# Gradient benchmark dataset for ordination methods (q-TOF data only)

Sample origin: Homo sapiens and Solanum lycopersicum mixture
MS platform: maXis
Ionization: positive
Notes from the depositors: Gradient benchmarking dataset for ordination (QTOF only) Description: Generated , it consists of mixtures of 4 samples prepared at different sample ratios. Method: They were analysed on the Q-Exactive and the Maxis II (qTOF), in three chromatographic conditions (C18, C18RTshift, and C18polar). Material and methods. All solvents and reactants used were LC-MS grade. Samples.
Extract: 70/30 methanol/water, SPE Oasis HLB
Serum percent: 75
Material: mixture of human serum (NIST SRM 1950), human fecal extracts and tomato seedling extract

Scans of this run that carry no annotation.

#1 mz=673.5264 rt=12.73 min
184.071 18
227.144 19
245.151 22
309.258 62
310.266 13
319.241 14
337.255 36
355.259 100
356.267 19
357.271 15

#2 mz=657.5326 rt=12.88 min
109.100 9
121.098 7
149.136 13
181.119 8
215.180 8
247.237 7
261.191 13
284.271 7
357.277 100
358.279 31

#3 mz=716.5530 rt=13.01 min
252.271 34
264.233 11
264.268 100
265.273 35
282.282 24
305.167 11
506.496 11
518.487 18
519.483 11
536.516 9

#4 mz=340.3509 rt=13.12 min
97.099 100
100.073 73
107.086 69
111.117 75
114.092 52
135.117 38
149.130 53
153.131 43
296.334 41
338.338 61

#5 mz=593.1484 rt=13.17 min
167.058 9
239.093 16
285.011 23
299.060 22
309.329 17
310.309 100
311.312 17
327.337 15
355.065 17
356.069 8

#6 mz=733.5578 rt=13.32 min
135.114 14
149.132 17
175.149 10
221.154 14
235.169 14
247.164 10
321.251 12
357.280 100
358.283 17
359.292 45

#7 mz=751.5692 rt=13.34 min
95.086 7
135.113 7
221.158 9
243.213 7
263.201 7
347.184 9
357.278 100
358.283 22
359.292 15
647.413 10

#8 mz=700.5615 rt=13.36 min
184.074 37
252.267 9
264.220 4
264.269 100
265.269 28
282.278 19
502.496 5
520.509 12
575.498 9
682.559 4

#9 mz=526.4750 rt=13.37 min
190.894 4
208.201 7
209.080 4
224.236 32
236.194 4
236.236 100
237.242 21
254.245 14
255.249 5

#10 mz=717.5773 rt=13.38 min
149.130 9
177.121 9
201.163 10
245.184 10
323.273 42
324.276 12
341.284 69
342.294 16
416.315 100
417.319 46

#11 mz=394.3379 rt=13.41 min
134.094 100
135.102 21
150.021 18
169.090 17
322.252 57
323.254 32

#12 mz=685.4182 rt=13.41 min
95.086 25
105.055 13
121.097 28
161.138 11
251.188 12
264.266 13
313.272 21
571.472 16
575.504 100
576.505 18

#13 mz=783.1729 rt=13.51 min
184.072 15
301.062 3
355.081 3
356.065 2
357.070 4
359.079 3
373.107 3
781.188 100

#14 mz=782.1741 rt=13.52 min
184.072 51
223.063 36
224.065 31
299.065 43
301.062 40
355.066 52
356.070 58
357.066 100
358.069 39
361.029 31

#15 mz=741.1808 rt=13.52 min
167.055 42
225.042 20
239.095 33
281.052 17
299.062 100
300.062 26
344.977 15
359.027 53
360.029 15
415.036 21

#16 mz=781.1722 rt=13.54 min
223.063 47
299.062 93
300.061 42
301.057 43
355.069 100
356.071 73
357.068 93
358.068 40
359.029 50
361.028 40

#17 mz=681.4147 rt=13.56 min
481.214 55
495.267 25
513.240 100
514.241 23
537.274 42
569.306 65
570.302 24
591.359 26
593.340 22
625.364 26

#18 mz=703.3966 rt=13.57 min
184.071 21
228.149 11
497.280 21
645.372 23
646.370 9
647.352 10
671.383 100
672.386 43
673.393 10
689.396 9

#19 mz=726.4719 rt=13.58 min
496.267 21
552.333 19
569.302 38
570.302 20
599.500 18
625.362 39
626.365 21
685.438 100
686.440 44
687.447 17

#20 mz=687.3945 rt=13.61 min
184.072 4
187.105 5
263.241 5
285.178 4
337.280 5
573.495 4
575.504 27
576.511 8
685.334 7
685.433 100

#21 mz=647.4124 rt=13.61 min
209.078 40
319.190 30
423.178 33
424.162 31
479.224 100
480.236 55
535.297 83
536.302 79
591.362 71
645.527 40

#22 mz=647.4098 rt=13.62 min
123.039 12
367.107 17
423.168 57
424.174 24
479.235 100
480.240 30
535.299 71
536.301 27
591.360 35
592.360 14

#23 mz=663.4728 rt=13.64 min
439.206 30
440.202 9
495.265 100
496.270 34
497.251 9
535.303 9
551.326 51
552.329 21
576.460 8
607.391 22

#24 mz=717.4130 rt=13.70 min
402.282 17
416.303 16
497.279 30
498.279 15
669.403 100
670.407 62
671.414 19
687.410 23
702.400 93
703.405 43

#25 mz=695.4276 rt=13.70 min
423.171 17
479.238 39
480.236 21
509.246 17
535.296 100
536.299 35
591.360 83
592.366 27
647.423 47
648.425 31

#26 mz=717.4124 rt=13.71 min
402.290 16
416.303 10
497.280 22
669.404 100
670.410 58
671.412 15
687.415 17
702.403 91
703.404 42
704.405 9

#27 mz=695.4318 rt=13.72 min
423.174 22
479.236 55
480.238 13
509.243 19
535.298 100
536.300 40
591.358 99
592.359 33
647.423 70
648.422 26

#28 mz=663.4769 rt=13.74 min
128.029 7
383.141 12
421.272 13
439.205 30
495.267 100
496.270 16
551.327 53
552.332 21
576.458 13
607.398 24

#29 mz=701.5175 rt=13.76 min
125.019 3
184.070 4
323.256 5
401.266 100
402.270 24
403.273 4
599.492 3
671.384 3
698.557 2

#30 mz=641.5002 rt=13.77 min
106.051 21
145.059 38
219.214 8
237.222 100
238.222 18
266.246 52
294.246 31
312.248 18
381.276 21
399.287 28
